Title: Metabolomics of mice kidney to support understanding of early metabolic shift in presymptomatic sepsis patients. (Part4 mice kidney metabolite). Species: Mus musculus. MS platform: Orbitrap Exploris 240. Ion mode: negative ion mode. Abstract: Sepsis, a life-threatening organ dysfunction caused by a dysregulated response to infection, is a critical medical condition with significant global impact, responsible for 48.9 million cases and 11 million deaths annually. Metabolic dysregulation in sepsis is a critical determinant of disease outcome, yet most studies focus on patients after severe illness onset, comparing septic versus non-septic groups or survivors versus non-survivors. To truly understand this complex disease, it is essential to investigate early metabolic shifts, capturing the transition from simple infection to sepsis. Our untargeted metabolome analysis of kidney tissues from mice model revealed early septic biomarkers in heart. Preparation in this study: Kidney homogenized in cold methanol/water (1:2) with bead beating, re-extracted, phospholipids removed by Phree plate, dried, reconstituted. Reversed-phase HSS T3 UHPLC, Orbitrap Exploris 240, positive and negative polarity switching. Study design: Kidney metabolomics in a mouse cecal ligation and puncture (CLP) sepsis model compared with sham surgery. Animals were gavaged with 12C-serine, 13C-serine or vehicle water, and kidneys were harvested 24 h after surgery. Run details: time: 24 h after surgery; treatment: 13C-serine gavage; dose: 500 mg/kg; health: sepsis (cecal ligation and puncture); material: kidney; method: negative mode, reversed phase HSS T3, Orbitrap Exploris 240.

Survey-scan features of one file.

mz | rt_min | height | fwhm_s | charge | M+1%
449.254 | 6.98 | 6.9e6 | 3 | 1 | 21
413.277 | 6.98 | 6.8e6 | 3 | 1 | 22
476.273 | 6.98 | 4.3e6 | 3 | 1 | 21
758.384 | 6.98 | 2.1e6 | 3 | 1 | 38
472.260 | 6.98 | 1.5e6 | 3 | 1 | 24
435.225 | 6.98 | 1.2e6 | 3 | 1 | 21
549.218 | 6.98 | 1.1e6 | 3 | 1 | 23
471.202 | 6.98 | 9.6e5 | 3 | 1 | 21
756.524 | 6.99 | 3.6e6 | 3 | 1 | 46
586.382 | 6.99 | 1.3e6 | 3 | 1 | 35
364.188 | 6.99 | 9.4e5 | 3 | 1 | 21
342.240 | 7.00 | 1.3e7 | 3 | 1 | 18
685.487 | 7.00 | 3.6e6 | 3 | 1 | 37
172.098 | 7.00 | 2.0e6 | 3 | 1 | 13
378.216 | 7.00 | 8.8e5 | 3 | 1 | 17
174.105 | 7.00 | 8.1e5 | 3 | - | -
171.066 | 7.00 | 8.1e5 | 3 | 1 | 8
456.233 | 7.01 | 2.2e6 | 3 | 1 | 21
503.180 | 7.02 | 1.2e6 | 3 | 1 | 19
173.082 | 7.02 | 1.1e6 | 3 | 1 | 9
425.163 | 7.02 | 1.0e6 | 3 | 1 | 17
644.345 | 7.02 | 9.6e5 | 3 | 1 | 30
389.186 | 7.02 | 9.4e5 | 3 | - | -
100.934 | 7.03 | 9.2e5 | 23 | - | -
204.067 | 7.03 | 8.3e5 | 3 | 1 | 16
374.212 | 7.04 | 9.1e5 | 3 | 1 | 18
217.108 | 7.06 | 1.6e6 | 3 | 1 | 11
557.331 | 7.07 | 1.0e6 | 3 | 1 | 28
901.416 | 7.08 | 1.4e6 | 3 | 2 | 102
441.308 | 7.09 | 2.2e6 | 3 | 1 | 24
825.419 | 7.10 | 2.5e6 | 3 | 2 | 94
363.166 | 7.10 | 7.4e5 | 3 | 1 | 24
100.934 | 7.11 | 1.8e6 | 5 | - | -
619.296 | 7.14 | 9.1e5 | 3 | 1 | 29
541.281 | 7.14 | 7.7e5 | 3 | 1 | 29
372.214 | 7.17 | 2.9e6 | 3 | 1 | 16
558.351 | 7.18 | 5.9e6 | 3 | 1 | 30
512.345 | 7.18 | 5.9e6 | 3 | 1 | 28
626.338 | 7.18 | 5.7e6 | 3 | 1 | 30
548.322 | 7.18 | 5.2e6 | 3 | 1 | 29
575.341 | 7.18 | 3.4e6 | 3 | 1 | 28
571.329 | 7.18 | 1.9e6 | 3 | 1 | 34
376.224 | 7.19 | 1.4e6 | 3 | 1 | 22
100.934 | 7.22 | 1.0e6 | 5 | - | -
298.943 | 7.23 | 9.0e6 | 3 | 1 | 4
138.020 | 7.24 | 1.1e6 | 3 | 1 | 6
611.414 | 7.26 | 5.9e6 | 3 | 1 | 34
187.098 | 7.29 | 1.7e7 | 3 | 1 | 10
223.028 | 7.29 | 1.1e6 | 3 | - | -
171.103 | 7.33 | 1.0e6 | 3 | 1 | 10
344.219 | 7.39 | 9.1e5 | 3 | 1 | 19
625.429 | 7.41 | 2.5e7 | 3 | 1 | 37
671.435 | 7.41 | 1.7e7 | 3 | 1 | 37
661.406 | 7.41 | 8.8e6 | 3 | 1 | 36
739.422 | 7.41 | 7.6e6 | 3 | 1 | 39
688.425 | 7.41 | 6.4e6 | 3 | 1 | 35
684.413 | 7.41 | 3.5e6 | 3 | 1 | 41
202.079 | 7.41 | 1.3e6 | 3 | 1 | 13
223.028 | 7.41 | 1.0e6 | 3 | - | -
757.381 | 7.41 | 9.7e5 | 3 | 1 | 54
74.605 | 7.41 | 7.7e5 | 3 | - | -
554.393 | 7.43 | 2.1e6 | 3 | 1 | 29
68.996 | 7.43 | 1.4e6 | 23 | - | -
201.113 | 7.45 | 7.8e6 | 3 | 1 | 12
299.026 | 7.46 | 2.6e6 | 3 | - | -
501.330 | 7.48 | 1.5e6 | 3 | 1 | 25
569.317 | 7.48 | 8.3e5 | 3 | 1 | 28
455.324 | 7.48 | 7.8e5 | 3 | 1 | 24
601.339 | 7.51 | 7.7e5 | 3 | 1 | 34
213.113 | 7.52 | 8.1e5 | 3 | 1 | 12
271.155 | 7.53 | 1.1e6 | 3 | 1 | 16
404.186 | 7.55 | 8.0e5 | 3 | 1 | 19
916.519 | 7.56 | 9.7e5 | 3 | 1 | 47
870.513 | 7.56 | 8.2e5 | 3 | 1 | 45
614.414 | 7.65 | 3.0e6 | 3 | 1 | 36
568.408 | 7.65 | 2.9e6 | 3 | 1 | 33
291.070 | 7.65 | 2.7e6 | 3 | 1 | 17
682.401 | 7.65 | 2.2e6 | 3 | 1 | 34
604.385 | 7.65 | 1.7e6 | 3 | 1 | 36
631.404 | 7.65 | 1.7e6 | 3 | 1 | 34
627.391 | 7.65 | 9.9e5 | 3 | 1 | 30
145.931 | 7.69 | 1.1e6 | 4 | - | -
242.176 | 7.73 | 4.3e6 | 3 | 1 | 13
297.047 | 7.74 | 1.5e6 | 3 | - | -
383.982 | 7.83 | 9.4e6 | 3 | 1 | 24
373.953 | 7.83 | 3.7e6 | 3 | 1 | 20
100.934 | 7.86 | 4.5e6 | 17 | - | -
129.936 | 7.86 | 1.5e6 | 34 | - | -
100.934 | 7.95 | 3.0e6 | 3 | - | -
293.176 | 7.97 | 8.5e5 | 3 | 1 | 16
145.931 | 8.00 | 2.4e6 | 26 | - | -
207.139 | 8.01 | 7.8e5 | 3 | 1 | 14
660.168 | 8.09 | 9.5e5 | 3 | 1 | 43
145.931 | 8.18 | 2.6e6 | 3 | - | -
145.931 | 8.24 | 2.4e6 | 9 | - | -
458.001 | 8.28 | 5.7e6 | 3 | 1 | 30
447.972 | 8.28 | 2.2e6 | 3 | 1 | 31
221.947 | 8.36 | 1.8e6 | 62 | - | -
211.918 | 8.36 | 1.2e6 | 55 | - | -
145.931 | 8.37 | 2.6e6 | 3 | - | -
